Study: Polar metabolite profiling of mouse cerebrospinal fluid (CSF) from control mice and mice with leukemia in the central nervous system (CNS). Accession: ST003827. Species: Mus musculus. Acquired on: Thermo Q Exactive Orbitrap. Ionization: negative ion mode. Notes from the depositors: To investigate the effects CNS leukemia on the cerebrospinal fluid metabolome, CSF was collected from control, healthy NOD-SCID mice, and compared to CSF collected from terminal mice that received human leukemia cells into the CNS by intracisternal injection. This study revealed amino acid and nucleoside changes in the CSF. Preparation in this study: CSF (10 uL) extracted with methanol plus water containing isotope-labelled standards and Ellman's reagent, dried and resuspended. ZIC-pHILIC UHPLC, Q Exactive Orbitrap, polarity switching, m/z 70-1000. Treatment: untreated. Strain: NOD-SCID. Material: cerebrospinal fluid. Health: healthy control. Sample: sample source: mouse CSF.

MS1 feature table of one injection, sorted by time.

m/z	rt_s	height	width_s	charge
562.112	452	1.2e6	10	-
373.079	452	8.7e5	30	-
298.057	452	8.1e5	14	1
181.070	452	6.0e5	11	-
195.030	452	5.1e5	22	-
573.092	452	4.8e5	10	-
563.108	453	4.4e6	10	1
343.068	453	9.0e5	27	-
531.116	453	4.9e5	8	-
265.074	453	6.0e5	6	-
190.094	455	5.5e6	13	-
180.067	455	4.8e6	14	-
152.989	455	4.4e6	6	-
396.970	455	3.3e6	5	-
229.987	455	3.1e6	3	-
374.079	455	1.9e6	24	-
426.938	455	1.9e6	3	-
394.939	455	1.6e6	4	-
138.002	455	1.6e6	48	-
203.037	455	1.4e6	35	-
689.028	455	1.4e6	9	1
110.991	455	1.1e6	6	-
188.025	455	1.1e6	21	-
317.975	455	1.1e6	10	-
321.985	455	1.0e6	4	-
275.979	455	8.4e5	5	-
395.000	455	6.7e5	4	-
277.996	455	6.1e5	5	-
398.966	455	5.1e5	5	-
173.046	455	4.6e5	19	-
108.992	455	4.4e5	13	-
303.975	455	4.3e5	6	-
135.056	457	2.2e6	70	-
185.057	457	1.4e6	18	-
595.097	457	1.1e6	14	1
587.111	458	2.6e6	16	-
295.056	458	1.5e6	37	-
155.035	458	1.3e6	45	-
105.027	458	9.3e5	13	-
104.035	458	4.7e5	6	-
341.019	460	4.4e6	13	1
214.036	460	2.3e6	19	-
423.024	460	1.3e6	11	-
243.051	460	1.2e6	24	1
588.115	460	7.9e5	14	-
397.042	460	7.0e5	3	-
303.072	460	6.1e5	17	-
234.992	461	1.6e6	12	-
211.046	461	1.3e6	11	-
177.031	461	4.5e5	6	-
120.038	461	4.4e5	10	-
409.069	463	5.8e5	21	-
105.015	463	4.7e6	16	-
219.043	463	2.3e6	10	-
286.920	463	1.5e6	50	-
187.073	463	1.3e6	19	-
376.079	463	1.2e6	22	-
219.017	463	1.1e6	18	-
101.005	463	6.9e5	25	-
288.918	463	6.7e5	52	-
107.999	463	4.7e5	11	-
416.053	463	4.4e5	16	-
186.041	465	1.2e6	37	-
223.046	465	5.1e5	5	-
578.931	465	4.5e5	14	-
406.068	466	4.9e6	27	-
219.021	466	2.7e6	27	-
319.068	466	1.9e6	55	1
104.990	466	1.8e6	18	-
131.016	466	1.4e6	29	-
105.007	466	9.8e5	6	-
219.118	466	8.0e5	24	-
405.068	466	6.1e5	27	-
105.031	466	5.3e5	6	-
137.105	466	4.8e5	11	-
195.030	466	4.7e5	6	-
254.001	466	4.5e5	6	-
170.046	468	8.7e5	84	-
425.058	468	8.0e5	16	-
166.054	468	8.0e5	38	-
151.996	468	7.0e5	8	-
193.072	468	6.8e5	35	-
175.025	468	5.0e5	6	-
127.040	468	4.8e5	11	-
136.994	468	4.4e5	6	-
272.089	469	7.6e5	35	-
346.047	469	5.1e5	17	-
304.036	471	4.7e6	22	-
306.064	471	3.9e6	15	-
274.038	471	2.6e6	25	-
347.043	471	1.7e6	19	1
269.030	471	9.3e5	24	-
391.034	471	9.0e5	11	-
408.096	471	8.4e5	17	-
158.046	471	7.7e5	30	-
221.030	471	7.6e5	18	-
273.025	471	6.3e5	22	-
316.068	471	5.8e5	27	-
485.127	471	5.4e5	17	-
193.055	471	4.5e5	10	-
275.022	473	3.8e6	24	-
449.075	473	1.4e6	35	-
290.033	473	9.0e5	20	-
345.064	473	7.5e5	22	-
517.064	473	7.3e5	17	-
578.056	473	7.0e5	22	-
105.031	473	6.4e5	6	-
258.062	473	5.9e5	10	-
476.086	473	4.5e5	14	-
237.125	473	4.3e5	14	-
138.986	474	2.1e6	6	-
229.987	474	1.6e6	3	-
276.987	474	1.3e6	4	-
586.993	474	1.2e6	15	1
260.993	474	9.4e5	4	-
330.980	474	9.3e5	23	-
277.995	474	6.5e5	6	-
118.999	474	5.6e5	25	-
105.023	476	4.6e6	14	-
105.016	476	3.6e6	11	-
105.025	476	1.4e6	22	-
328.036	476	1.3e6	14	-
371.044	476	9.6e5	10	-
509.078	476	5.7e5	13	-
508.075	476	5.1e5	16	-
332.063	476	4.4e5	19	-
481.101	477	9.8e5	15	-
415.033	477	6.5e5	15	-
219.043	477	2.1e6	6	-
260.058	477	1.1e6	11	-
179.056	477	1.1e6	71	-
105.026	477	1.0e6	13	-
301.057	477	1.0e6	24	-
389.054	477	1.0e6	29	-
118.015	477	1.0e6	29	-
350.073	477	9.9e5	22	-
551.089	477	9.5e5	13	1
274.026	477	9.4e5	22	-
296.063	477	8.6e5	17	-
132.019	477	6.9e5	19	-
273.041	477	6.3e5	27	-
292.036	477	5.9e5	9	-
430.044	477	5.4e5	8	-
493.084	477	5.2e5	6	-
125.007	477	4.9e5	8	-
166.051	477	4.7e5	6	-
292.074	478	1.4e6	11	-
303.052	479	3.7e6	14	-
381.079	479	3.4e6	19	1
206.031	479	3.2e6	41	-
297.009	479	1.9e6	20	-
276.053	479	1.7e6	12	-
626.999	479	1.5e6	11	1
294.083	479	1.3e6	22	-
322.059	479	1.2e6	10	-
331.048	479	1.0e6	31	-
232.064	479	1.0e6	14	-
192.040	479	9.9e5	25	-
154.051	479	9.8e5	13	-
348.075	479	7.9e5	13	-
625.951	479	6.8e5	12	-
524.035	479	6.4e5	14	-
112.040	479	5.9e5	25	-
205.036	479	5.9e5	38	-
464.087	479	5.6e5	14	1
426.035	479	5.6e5	15	-
406.045	479	5.2e5	16	-
399.090	479	5.1e5	17	-
527.089	479	4.5e5	22	-
449.058	479	4.4e5	16	-
405.085	480	1.1e6	11	-
492.082	480	1.1e6	19	-
422.004	480	9.7e5	11	-
491.085	480	6.2e5	17	-
105.016	481	2.8e6	10	-
389.074	481	2.4e6	16	-
160.025	481	2.0e6	46	-
127.999	481	1.8e6	54	-
102.020	481	1.1e6	60	-
74.025	481	5.6e5	6	-
288.073	481	4.7e5	10	-
244.046	481	4.4e5	8	-
437.075	482	4.0e6	11	1
317.033	482	4.5e5	10	-
247.027	482	3.2e6	8	-
336.075	482	3.2e6	10	1
319.047	482	2.4e6	19	-
325.998	482	2.2e6	13	1
293.034	482	2.0e6	19	-
202.036	482	2.0e6	24	-
403.061	482	2.0e6	22	1
390.049	482	1.9e6	11	1
350.054	482	1.7e6	8	1
232.051	482	1.5e6	14	-
270.008	482	1.5e6	12	-
335.077	482	1.3e6	8	-
278.069	482	1.2e6	7	-
436.079	482	1.2e6	13	-
216.023	482	1.2e6	24	-
379.070	482	1.1e6	19	-
